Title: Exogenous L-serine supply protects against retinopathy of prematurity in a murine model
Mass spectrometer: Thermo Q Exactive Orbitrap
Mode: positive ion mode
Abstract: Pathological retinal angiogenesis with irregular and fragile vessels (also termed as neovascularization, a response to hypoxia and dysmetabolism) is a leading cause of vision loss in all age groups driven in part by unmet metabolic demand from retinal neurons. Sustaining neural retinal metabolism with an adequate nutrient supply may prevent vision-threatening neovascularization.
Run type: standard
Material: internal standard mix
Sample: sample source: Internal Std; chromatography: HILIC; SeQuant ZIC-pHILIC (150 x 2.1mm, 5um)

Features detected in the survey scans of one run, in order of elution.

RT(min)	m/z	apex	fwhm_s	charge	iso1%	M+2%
3.23	329.113	3.1e4	7	-	-	-
3.23	334.898	3.0e4	11	-	-	-
3.23	391.035	2.7e4	7	-	-	-
3.23	113.096	2.1e4	11	-	-	-
3.23	201.159	1.9e4	7	-	-	-
3.23	312.035	1.6e4	8	-	-	-
3.23	204.087	1.3e4	8	-	-	-
3.23	205.121	1.2e4	7	-	-	-
3.23	396.914	8.8e3	11	-	-	-
3.23	243.158	8.2e3	11	-	-	-
3.25	246.242	5.2e4	8	-	-	-
3.25	144.951	5.1e4	8	-	-	-
3.25	155.106	2.8e4	21	-	-	-
3.25	142.122	2.6e4	25	-	-	-
3.25	295.210	2.5e4	7	-	-	-
3.25	146.947	2.5e4	26	-	-	-
3.25	456.315	2.3e4	7	-	-	-
3.25	95.049	1.6e4	17	-	-	-
3.25	383.262	1.4e4	5	-	-	-
3.25	99.044	1.1e4	14	-	-	-
3.25	236.909	1.0e4	18	-	-	-
3.25	215.138	8.5e3	16	-	-	-
3.25	114.069	8.0e3	22	-	-	-
3.27	152.016	3.0e4	7	-	-	-
3.27	168.065	2.0e4	7	-	-	-
3.27	182.117	1.0e4	17	-	-	-
3.27	181.085	8.0e3	16	-	-	-
3.29	154.122	3.9e4	178	-	-	-
3.29	211.132	3.0e4	14	-	-	-
3.29	165.090	2.6e4	13	-	-	-
3.29	218.138	2.3e4	8	-	-	-
3.29	210.112	2.2e4	7	-	-	-
3.29	137.096	2.0e4	24	-	-	-
3.29	191.127	1.4e4	9	-	-	-
3.29	163.122	1.2e4	8	-	-	-
3.29	184.133	1.1e4	30	-	-	-
3.29	116.107	9.9e3	33	-	-	-
3.31	145.013	5.5e4	22	-	-	-
3.31	255.921	3.5e4	8	-	-	-
3.31	152.049	3.0e4	7	-	-	-
